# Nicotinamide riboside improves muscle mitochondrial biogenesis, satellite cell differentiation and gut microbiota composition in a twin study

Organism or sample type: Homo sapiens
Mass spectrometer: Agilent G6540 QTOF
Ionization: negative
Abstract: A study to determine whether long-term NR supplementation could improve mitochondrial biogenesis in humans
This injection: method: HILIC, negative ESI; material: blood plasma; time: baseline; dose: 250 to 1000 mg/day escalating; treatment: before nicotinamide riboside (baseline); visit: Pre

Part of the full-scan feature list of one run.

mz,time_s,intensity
554.996,389,1.7e3
402.995,389,1.5e3
464.995,389,1.5e3
348.994,389,1.4e3
492.994,389,1.4e3
777.002,389,1.3e3
729.001,389,1.2e3
891.003,389,1.1e3
306.998,390,1.5e3
320.992,390,1.3e3
226.979,390,1.2e3
642.993,390,1.1e3
340.999,390,1.8e3
422.998,390,1.6e3
494.993,390,1.5e3
362.994,390,1.2e3
761.001,391,1.3e3
560.995,391,1.3e3
734.998,391,1.2e3
480.999,391,1.2e3
692.996,391,1.1e3
438.995,392,1.6e3
460.992,392,1.5e3
502.991,392,1.5e3
594.995,392,1.4e3
544.992,392,1.3e3
694.995,392,1.3e3
474.995,392,1.1e3
226.995,392,1.8e3
392.988,392,1.7e3
620.995,392,1.5e3
684.999,392,1.3e3
260.997,392,1.2e3
240.992,392,1.2e3
446.997,392,1.1e3
806.994,392,1.1e3
679.001,393,1.7e3
352.990,393,1.5e3
322.992,393,1.4e3
252.991,393,1.3e3
332.993,393,1.1e3
334.993,393,1.7e3
817.005,393,1.4e3
380.992,393,1.3e3
644.992,393,1.3e3
414.999,393,1.3e3
404.992,393,1.2e3
322.988,393,1.1e3
288.994,393,1.0e3
516.996,394,1.6e3
370.992,394,1.6e3
508.995,394,1.4e3
588.996,394,1.4e3
664.999,394,1.3e3
721.004,394,1.2e3
478.990,394,1.2e3
827.007,394,1.1e3
420.995,395,1.7e3
709.001,395,1.2e3
330.989,395,1.1e3
564.993,395,1.6e3
612.997,395,1.5e3
334.988,395,1.3e3
430.995,395,1.3e3
592.990,395,1.2e3
336.993,396,1.7e3
638.990,396,1.1e3
316.989,396,1.4e3
714.999,396,1.4e3
642.998,396,1.3e3
727.000,396,1.3e3
332.998,396,1.3e3
829.002,396,1.0e3
548.996,397,1.7e3
398.997,397,1.6e3
412.991,397,1.5e3
278.990,397,1.3e3
768.999,397,1.3e3
604.995,397,1.1e3
312.994,397,1.1e3
474.988,398,1.6e3
340.996,398,1.5e3
280.986,398,1.4e3
594.997,398,1.3e3
530.997,398,1.2e3
716.997,398,1.2e3
368.989,398,1.7e3
362.986,398,1.5e3
674.999,398,1.3e3
909.005,398,1.2e3
545.001,398,1.2e3
304.991,399,1.4e3
743.002,399,1.3e3
723.000,399,1.2e3
360.996,399,1.1e3
857.005,399,1.1e3
362.990,399,1.4e3
676.999,399,1.4e3
809.004,399,1.3e3
702.999,399,1.2e3
815.003,399,1.1e3
658.994,399,1.1e3
919.005,399,1.1e3
566.994,400,1.5e3
619.001,400,1.4e3
563.000,400,1.3e3
564.998,400,1.3e3
478.996,400,1.2e3
430.990,400,1.1e3
787.008,400,1.1e3
879.004,400,1.1e3
514.995,401,1.6e3
458.990,401,1.6e3
226.990,401,1.5e3
641.001,401,1.1e3
472.993,401,1.6e3
344.983,401,1.5e3
520.995,401,1.4e3
667.004,401,1.3e3
745.004,401,1.2e3
837.001,401,1.1e3
404.996,402,1.6e3
624.993,402,1.3e3
827.002,402,1.2e3
632.992,402,1.1e3
518.995,403,1.6e3
414.992,403,1.3e3
556.995,403,1.3e3
496.993,403,1.3e3
452.994,403,1.5e3
230.989,403,1.5e3
654.997,403,1.3e3
606.992,403,1.1e3
448.998,404,1.4e3
462.995,404,1.4e3
442.990,404,1.3e3
719.000,404,1.3e3
290.996,404,1.1e3
266.987,404,1.0e3
286.989,404,1.3e3
478.988,404,1.2e3
753.000,405,1.4e3
340.995,405,1.4e3
410.995,405,1.3e3
226.981,405,1.2e3
661.005,405,1.2e3
426.983,405,1.2e3
969.004,405,1.1e3
384.991,406,1.6e3
508.991,406,1.4e3
328.988,406,1.4e3
442.995,406,1.4e3
786.997,406,1.3e3
550.996,406,1.5e3
502.994,406,1.4e3
600.999,406,1.4e3
652.996,406,1.3e3
368.981,406,1.3e3
943.006,406,1.1e3
304.991,407,1.4e3
693.003,407,1.4e3
584.998,407,1.3e3
388.988,407,1.3e3
472.995,407,1.5e3
573.000,407,1.3e3
771.002,407,1.2e3
248.961,407,1.2e3
797.001,407,1.1e3
714.999,408,1.5e3
511.001,408,1.3e3
298.993,409,1.2e3
354.987,409,1.7e3
259.002,409,1.6e3
462.989,409,1.4e3
629.000,409,1.4e3
661.001,409,1.3e3
492.990,409,1.3e3
650.999,409,1.3e3
612.992,409,1.2e3
901.005,409,1.1e3
861.003,409,1.1e3
522.995,410,1.8e3
274.991,410,1.6e3
618.999,410,1.4e3
464.999,410,1.4e3
458.988,410,1.4e3
789.000,410,1.1e3
342.986,410,1.5e3
630.999,410,1.5e3
436.993,410,1.4e3
334.988,410,1.4e3
242.989,410,1.3e3
624.998,410,1.2e3
266.991,410,1.1e3
676.991,410,1.1e3
611.001,410,1.1e3
176.998,410,1.1e3
360.993,411,1.4e3
528.992,411,1.4e3
576.995,411,1.4e3
